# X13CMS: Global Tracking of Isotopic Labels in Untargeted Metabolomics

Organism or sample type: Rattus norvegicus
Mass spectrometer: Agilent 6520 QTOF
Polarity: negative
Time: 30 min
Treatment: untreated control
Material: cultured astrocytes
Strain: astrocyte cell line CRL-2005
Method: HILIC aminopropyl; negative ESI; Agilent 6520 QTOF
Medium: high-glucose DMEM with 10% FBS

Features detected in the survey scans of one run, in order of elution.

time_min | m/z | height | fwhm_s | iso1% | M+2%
10.63 | 376.131 | 4.9e3 | 58 | - | -
10.65 | 145.038 | 3.1e3 | 13 | - | -
10.66 | 360.115 | 1.2e4 | 99 | - | -
10.66 | 288.100 | 3.7e3 | 34 | - | -
10.69 | 318.112 | 2.5e3 | 19 | - | -
10.71 | 265.121 | 5.8e3 | 84 | - | -
10.71 | 396.099 | 4.9e3 | 30 | - | -
10.76 | 321.078 | 2.8e3 | 7 | - | -
10.77 | 385.144 | 3.4e3 | 41 | - | -
10.77 | 412.138 | 2.7e3 | 37 | - | -
10.79 | 329.113 | 8.3e3 | 69 | - | -
10.79 | 600.183 | 4.3e3 | 42 | - | -
10.80 | 411.146 | 1.1e4 | 69 | - | -
10.80 | 418.138 | 7.1e3 | 53 | 33 | -
10.82 | 101.056 | 3.9e3 | 6 | - | -
10.82 | 300.091 | 3.8e3 | 22 | - | -
10.82 | 545.155 | 3.0e3 | 22 | - | -
10.83 | 451.134 | 5.1e3 | 47 | - | -
10.83 | 387.202 | 5.1e3 | 79 | - | -
10.85 | 297.092 | 6.4e3 | 10 | - | -
10.87 | 297.131 | 5.6e3 | 11 | - | -
10.87 | 341.117 | 2.8e3 | 74 | - | -
10.87 | 309.115 | 2.7e3 | 8 | - | -
10.87 | 159.087 | 2.5e3 | 20 | - | -
10.88 | 460.149 | 3.3e3 | 82 | - | -
10.88 | 157.001 | 2.5e3 | 25 | - | -
10.90 | 298.146 | 2.7e3 | 30 | - | -
10.93 | 247.072 | 2.7e3 | 19 | - | -
10.93 | 377.048 | 2.5e3 | 8 | - | -
10.94 | 274.064 | 3.5e3 | 62 | - | -
10.97 | 225.065 | 1.1e4 | 87 | - | -
10.99 | 671.197 | 2.7e3 | 34 | - | -
10.99 | 186.074 | 2.5e3 | 8 | - | -
11.01 | 656.224 | 5.7e3 | 38 | - | -
11.01 | 168.016 | 3.2e3 | 54 | - | -
11.02 | 881.292 | 4.5e3 | 35 | 57 | -
11.02 | 167.020 | 3.2e3 | 35 | - | -
11.02 | 213.065 | 3.2e3 | 8 | - | -
11.04 | 131.074 | 6.7e3 | 25 | - | -
11.04 | 311.099 | 3.1e3 | 13 | - | -
11.05 | 385.153 | 3.7e3 | 44 | - | -
11.05 | 377.055 | 2.9e3 | 28 | - | -
11.07 | 384.148 | 8.7e3 | 68 | - | -
11.07 | 368.159 | 5.1e3 | 59 | - | -
11.07 | 431.160 | 3.9e3 | 48 | - | -
11.07 | 274.067 | 3.6e3 | 8 | - | -
11.08 | 321.157 | 4.1e3 | 9 | - | -
11.08 | 142.065 | 3.0e3 | 53 | - | -
11.08 | 73.030 | 2.5e3 | 120 | - | -
11.08 | 409.177 | 2.4e3 | 32 | - | -
11.10 | 201.123 | 1.1e4 | 73 | - | -
11.10 | 405.131 | 2.9e3 | 85 | - | -
11.12 | 388.162 | 1.1e4 | 60 | - | -
11.13 | 353.136 | 4.8e3 | 58 | - | -
11.13 | 159.088 | 2.6e3 | 53 | - | -
11.15 | 516.190 | 2.5e3 | 41 | - | -
11.16 | 301.149 | 7.2e3 | 10 | - | -
11.16 | 445.128 | 6.2e3 | 44 | 32 | -
11.16 | 297.121 | 5.0e3 | 5 | - | -
11.16 | 147.048 | 4.2e3 | 44 | - | -
11.18 | 415.152 | 1.1e4 | 58 | 28 | -
11.18 | 152.002 | 9.6e3 | 65 | - | -
11.18 | 151.047 | 2.7e3 | 57 | - | -
11.19 | 786.290 | 4.9e3 | 42 | - | -
11.21 | 515.184 | 8.1e3 | 49 | - | -
11.21 | 321.155 | 4.8e3 | 5 | - | -
11.21 | 261.041 | 2.3e3 | 8 | - | -
11.22 | 284.083 | 5.1e3 | 32 | - | -
11.22 | 286.096 | 3.0e3 | 28 | - | -
11.24 | 587.172 | 9.2e3 | 30 | 39 | -
11.24 | 300.087 | 4.3e3 | 45 | - | -
11.24 | 274.072 | 4.0e3 | 13 | - | -
11.24 | 340.121 | 3.3e3 | 29 | - | -
11.24 | 443.164 | 2.8e3 | 37 | - | -
11.24 | 532.136 | 2.5e3 | 27 | - | -
11.24 | 787.293 | 2.4e3 | 32 | - | -
11.26 | 205.087 | 9.3e3 | 53 | - | -
11.26 | 1012.360 | 2.4e3 | 26 | - | -
11.27 | 321.118 | 7.6e3 | 21 | - | -
11.27 | 306.064 | 4.3e3 | 43 | - | -
11.27 | 808.271 | 3.1e3 | 43 | - | -
11.27 | 194.060 | 2.5e3 | 37 | - | -
11.29 | 339.120 | 1.2e4 | 29 | - | -
11.29 | 321.113 | 7.8e3 | 18 | - | -
11.32 | 582.201 | 6.7e3 | 60 | 36 | -
11.32 | 95.981 | 2.7e3 | 90 | - | -
11.33 | 217.058 | 4.9e3 | 43 | - | -
11.33 | 157.010 | 3.3e3 | 24 | - | -
11.33 | 252.108 | 2.8e3 | 34 | - | -
11.35 | 301.147 | 6.0e3 | 38 | - | -
11.37 | 343.148 | 4.9e3 | 84 | - | -
11.37 | 269.129 | 2.6e3 | 19 | - | -
11.37 | 304.147 | 2.5e3 | 13 | - | -
11.38 | 274.076 | 4.1e3 | 22 | - | -
11.41 | 560.219 | 7.9e3 | 46 | 38 | -
11.41 | 300.091 | 3.9e3 | 8 | - | -
11.43 | 428.175 | 2.4e3 | 172 | - | -
11.46 | 713.270 | 2.9e3 | 37 | - | -
11.49 | 514.154 | 3.6e3 | 38 | - | -
11.49 | 358.124 | 2.9e3 | 44 | - | -
11.49 | 385.151 | 2.6e3 | 29 | - | -
11.51 | 235.072 | 1.1e4 | 56 | - | -
11.51 | 288.086 | 6.0e3 | 45 | - | -
11.52 | 372.132 | 4.6e3 | 24 | - | -
11.52 | 244.094 | 2.7e3 | 25 | - | -
11.54 | 157.006 | 3.3e3 | 21 | - | -
11.55 | 311.104 | 4.4e3 | 34 | - | -
11.60 | 208.071 | 4.2e3 | 195 | - | -
11.60 | 294.096 | 2.6e3 | 33 | - | -
11.62 | 156.064 | 4.5e3 | 128 | - | -
11.62 | 321.111 | 3.7e3 | 12 | - | -
11.63 | 442.165 | 3.8e3 | 62 | - | -
11.63 | 315.129 | 3.4e3 | 6 | - | -
11.65 | 76.970 | 9.1e3 | 168 | - | -
11.65 | 509.182 | 4.5e3 | 29 | - | -
11.65 | 487.188 | 3.5e3 | 48 | - | -
11.65 | 514.279 | 3.1e3 | 81 | - | -
11.66 | 364.131 | 4.7e3 | 27 | - | -
11.68 | 465.218 | 5.8e3 | 39 | - | -
11.69 | 317.132 | 4.3e3 | 8 | - | -
11.69 | 286.100 | 3.1e3 | 102 | - | -
11.72 | 301.094 | 9.9e3 | 49 | - | -
11.72 | 219.074 | 3.8e3 | 38 | - | -
11.72 | 157.122 | 2.5e3 | 102 | - | -
11.72 | 309.110 | 2.4e3 | 24 | - | -
11.72 | 213.072 | 2.4e3 | 14 | - | -
11.74 | 157.000 | 3.7e3 | 78 | - | -
11.76 | 271.086 | 6.7e3 | 237 | - | -
11.76 | 172.957 | 4.1e3 | 129 | - | -
11.76 | 214.065 | 3.8e3 | 46 | - | -
11.77 | 281.246 | 4.9e3 | 264 | - | -
11.77 | 152.042 | 3.7e3 | 60 | - | -
11.77 | 311.114 | 3.6e3 | 10 | - | -
11.77 | 330.107 | 2.4e3 | 10 | - | -
11.79 | 220.057 | 4.5e3 | 14 | - | -
11.79 | 44.999 | 3.0e3 | 165 | - | -
11.79 | 361.111 | 2.4e3 | 12 | - | -
11.80 | 263.050 | 2.9e3 | 8 | - | -
11.80 | 227.077 | 2.4e3 | 28 | - | -
11.82 | 317.137 | 4.2e3 | 53 | - | -
11.83 | 269.124 | 5.8e3 | 54 | - | -
11.83 | 318.124 | 2.5e3 | 27 | - | -
11.90 | 333.103 | 5.3e3 | 15 | - | -
11.91 | 311.121 | 3.7e3 | 11 | - | -
11.93 | 523.178 | 2.4e3 | 27 | - | -
11.94 | 132.067 | 2.5e3 | 57 | - | -
11.96 | 206.001 | 3.3e3 | 47 | - | -
11.96 | 414.092 | 2.4e3 | 28 | - | -
11.97 | 299.082 | 5.8e3 | 8 | - | -
11.97 | 156.002 | 4.2e3 | 218 | - | -
12.01 | 261.128 | 6.1e3 | 62 | - | -
12.01 | 219.070 | 3.9e3 | 8 | - | -
12.01 | 332.107 | 2.7e3 | 44 | - | -
12.02 | 263.048 | 3.8e3 | 21 | - | -
12.02 | 472.175 | 2.6e3 | 100 | - | -
12.04 | 347.075 | 5.1e3 | 49 | - | -
12.08 | 103.040 | 9.7e3 | 103 | - | -
12.08 | 261.047 | 9.2e3 | 28 | - | -
12.08 | 190.018 | 5.1e3 | 44 | - | -
12.10 | 227.200 | 3.4e3 | 183 | - | -
12.15 | 330.098 | 2.4e3 | 23 | - | -
12.16 | 263.051 | 3.4e3 | 20 | - | -
12.16 | 174.032 | 2.5e3 | 22 | - | -
12.19 | 219.061 | 2.6e3 | 12 | - | -
12.21 | 335.138 | 2.5e3 | 14 | - | -
12.24 | 222.049 | 4.8e3 | 65 | - | -
12.24 | 345.097 | 2.7e3 | 17 | - | -
12.24 | 275.054 | 2.5e3 | 67 | - | -
12.27 | 284.266 | 8.8e3 | 300 | - | -
12.29 | 311.130 | 3.4e3 | 9 | - | -
12.30 | 288.071 | 2.5e3 | 22 | - | -
12.32 | 181.062 | 5.0e3 | 86 | 15 | -
12.32 | 125.020 | 3.0e3 | 82 | - | -
12.33 | 174.030 | 2.8e3 | 20 | - | -
12.37 | 311.133 | 3.2e3 | 9 | - | -
12.38 | 359.115 | 4.3e3 | 21 | - | -
12.40 | 237.014 | 3.1e3 | 50 | - | -
12.40 | 87.009 | 2.9e3 | 129 | - | -
12.41 | 219.048 | 3.2e3 | 9 | - | -
12.44 | 248.055 | 3.4e3 | 11 | - | -
12.46 | 113.020 | 3.8e3 | 8 | - | -
12.49 | 311.133 | 3.4e3 | 50 | - | -
12.51 | 389.149 | 3.7e3 | 5 | - | -
12.54 | 248.051 | 3.4e3 | 11 | - | -
12.55 | 359.111 | 3.9e3 | 23 | - | -
12.63 | 344.124 | 2.9e3 | 16 | - | -
12.65 | 341.106 | 7.0e3 | 131 | - | -
12.71 | 102.055 | 7.1e3 | 119 | - | -
12.76 | 208.071 | 2.5e3 | 14 | - | -
12.77 | 359.107 | 3.5e3 | 11 | - | -
12.79 | 68.996 | 2.8e3 | 171 | - | -
12.80 | 265.001 | 6.0e3 | 68 | - | -
12.91 | 359.114 | 3.5e3 | 8 | - | -
12.93 | 260.981 | 8.2e3 | 75 | - | -
12.96 | 258.981 | 7.7e3 | 72 | - | -
12.98 | 401.128 | 5.4e3 | 109 | - | -
13.01 | 334.132 | 2.9e3 | 8 | - | -
13.04 | 242.176 | 2.5e3 | 35 | - | -
13.04 | 194.988 | 2.4e3 | 131 | - | -
13.09 | 546.089 | 5.2e3 | 114 | - | -
